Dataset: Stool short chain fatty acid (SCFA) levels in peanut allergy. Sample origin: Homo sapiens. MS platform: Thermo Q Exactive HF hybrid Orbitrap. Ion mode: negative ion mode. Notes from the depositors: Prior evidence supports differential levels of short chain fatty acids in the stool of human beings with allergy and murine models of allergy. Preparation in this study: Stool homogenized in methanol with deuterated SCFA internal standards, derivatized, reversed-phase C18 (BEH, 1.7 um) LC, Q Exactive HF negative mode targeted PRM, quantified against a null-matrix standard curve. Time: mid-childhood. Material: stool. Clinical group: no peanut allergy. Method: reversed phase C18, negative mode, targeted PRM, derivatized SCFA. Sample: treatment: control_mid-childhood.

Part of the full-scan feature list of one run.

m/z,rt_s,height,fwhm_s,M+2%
358.127,288,1.9e4,8,-
211.062,288,1.8e4,6,-
195.060,288,1.6e4,3,-
365.884,288,1.6e4,2,-
232.944,288,1.8e4,3,-
192.060,288,2.0e4,4,-
204.041,288,1.7e4,2,-
206.104,288,1.7e4,3,-
162.049,289,2.0e4,15,-
171.077,289,1.9e4,5,-
326.101,289,1.8e4,2,-
228.052,289,1.9e4,3,-
270.111,289,2.2e4,7,-
174.886,289,2.1e4,6,-
187.039,289,1.8e4,4,-
267.110,290,2.0e4,20,-
186.044,290,1.6e4,4,-
161.056,290,2.4e4,2,-
218.034,290,2.3e4,43,-
202.083,290,2.1e4,6,-
318.096,290,2.0e4,4,-
255.110,290,1.8e4,2,-
176.093,290,1.6e4,1,-
257.079,290,4.1e4,81,-
204.052,290,4.1e4,53,-
214.039,290,2.4e4,5,-
221.079,290,2.0e4,21,-
218.057,290,1.9e4,2,-
306.121,290,1.8e4,5,-
239.068,290,1.8e4,4,-
310.116,290,1.7e4,3,-
203.076,290,1.7e4,3,-
204.036,290,1.7e4,2,-
160.027,290,1.5e4,2,-
163.070,290,1.7e4,3,-
201.802,291,1.9e4,4,-
198.997,291,2.5e4,62,-
246.886,291,1.8e4,3,-
248.900,291,1.6e4,8,-
161.055,291,2.1e4,2,-
262.912,291,1.9e4,7,-
169.072,291,3.5e4,49,-
284.100,291,1.7e4,11,-
173.020,291,1.6e4,2,-
216.937,291,1.6e4,3,-
290.090,292,4.4e4,47,-
280.105,292,3.8e4,56,-
181.061,292,3.7e4,36,-
158.056,292,3.5e4,3,-
272.079,292,3.0e4,46,-
167.065,292,2.6e4,61,-
188.067,292,2.4e4,5,-
206.104,292,2.1e4,2,-
152.001,292,2.1e4,36,-
279.074,292,1.9e4,4,-
211.062,292,1.8e4,4,-
254.079,292,1.8e4,2,-
204.041,292,1.8e4,3,-
340.117,292,1.7e4,7,-
321.132,292,1.7e4,4,-
160.892,292,1.6e4,2,-
202.928,292,1.6e4,2,-
183.077,292,1.5e4,2,-
240.063,292,2.5e4,38,-
156.077,292,2.5e4,35,-
245.116,292,2.2e4,12,-
226.058,292,2.0e4,2,-
287.126,292,2.0e4,11,-
217.050,292,2.0e4,7,-
310.106,292,2.0e4,6,-
205.084,292,1.9e4,2,-
258.064,292,1.7e4,2,-
163.027,292,1.7e4,3,-
199.981,292,2.0e4,6,-
336.859,292,1.7e4,2,-
212.983,292,1.5e4,3,-
208.934,293,2.1e4,14,-
225.055,293,1.9e4,4,-
249.111,293,1.7e4,2,-
155.009,293,1.7e4,7,-
217.865,293,1.8e4,4,-
229.937,293,1.6e4,6,-
237.888,294,2.1e4,4,-
226.050,294,1.7e4,3,-
192.060,294,2.2e4,6,-
215.079,294,2.1e4,8,-
236.068,294,1.7e4,3,-
158.056,295,3.5e4,8,-
211.039,295,2.7e4,75,-
163.027,295,2.3e4,9,-
346.127,295,2.1e4,13,-
259.084,295,2.1e4,2,-
320.111,295,2.0e4,6,-
182.093,295,1.8e4,3,-
156.940,295,1.7e4,5,-
365.884,295,1.7e4,3,-
358.127,295,1.7e4,4,-
237.930,295,1.6e4,3,-
204.036,295,1.9e4,4,-
194.076,295,2.1e4,21,-
